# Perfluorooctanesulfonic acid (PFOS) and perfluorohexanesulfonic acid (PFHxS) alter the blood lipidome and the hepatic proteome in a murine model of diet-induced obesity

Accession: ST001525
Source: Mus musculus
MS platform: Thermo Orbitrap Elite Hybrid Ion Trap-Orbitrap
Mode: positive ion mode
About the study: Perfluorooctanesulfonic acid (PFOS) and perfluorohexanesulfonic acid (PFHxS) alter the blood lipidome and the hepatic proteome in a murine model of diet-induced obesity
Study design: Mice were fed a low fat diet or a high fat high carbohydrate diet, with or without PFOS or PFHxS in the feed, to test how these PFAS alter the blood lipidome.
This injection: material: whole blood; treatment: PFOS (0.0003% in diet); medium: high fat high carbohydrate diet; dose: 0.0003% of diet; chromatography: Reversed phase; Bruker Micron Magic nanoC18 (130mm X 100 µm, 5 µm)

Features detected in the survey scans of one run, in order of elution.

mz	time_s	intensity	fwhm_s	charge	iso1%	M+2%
1008.793	1271	9.4e2	26	-	-	-
447.123	1276	3.2e3	24	-	-	-
728.337	1276	1.9e3	20	-	-	-
733.292	1276	9.8e2	56	-	-	-
609.388	1280	2.3e3	36	-	-	-
539.268	1284	3.6e3	10	-	-	-
534.312	1284	3.2e3	10	-	-	-
667.222	1284	2.1e3	13	-	-	-
517.286	1284	1.3e3	11	-	-	-
755.274	1284	1.2e3	70	-	-	-
624.380	1290	1.6e3	16	-	-	-
629.335	1290	1.3e3	11	-	-	-
614.178	1290	1.3e3	239	-	-	-
627.226	1290	1.3e3	16	-	-	-
521.257	1294	2.5e4	13	-	-	-
477.231	1294	2.1e4	11	1	18	-
625.283	1294	1.5e4	11	1	25	5
745.284	1294	8.8e3	11	1	30	-
455.249	1294	7.8e3	13	-	-	-
433.204	1294	7.1e3	11	1	16	-
411.222	1294	2.2e3	11	-	-	-
453.344	1294	2.1e3	16	-	-	-
701.257	1294	1.7e3	8	-	-	-
475.326	1294	1.4e3	14	-	-	-
581.258	1294	1.3e3	11	-	-	-
463.252	1294	9.6e2	16	-	-	-
739.267	1294	8.8e2	14	-	-	-
430.888	1299	7.6e3	14	-	-	-
585.289	1300	5.7e3	11	-	-	-
754.443	1300	2.5e3	31	1	30	-
815.214	1300	2.1e3	11	-	-	-
447.123	1305	3.0e3	20	-	-	-
369.212	1305	1.1e3	29	-	-	-
653.414	1311	2.7e3	26	-	-	-
470.098	1311	2.2e3	233	-	-	-
799.300	1311	1.4e3	10	-	-	-
496.806	1311	1.0e3	22	-	-	-
486.190	1311	9.9e2	16	-	-	-
653.877	1311	9.7e2	20	-	-	-
467.763	1311	9.3e2	19	-	-	-
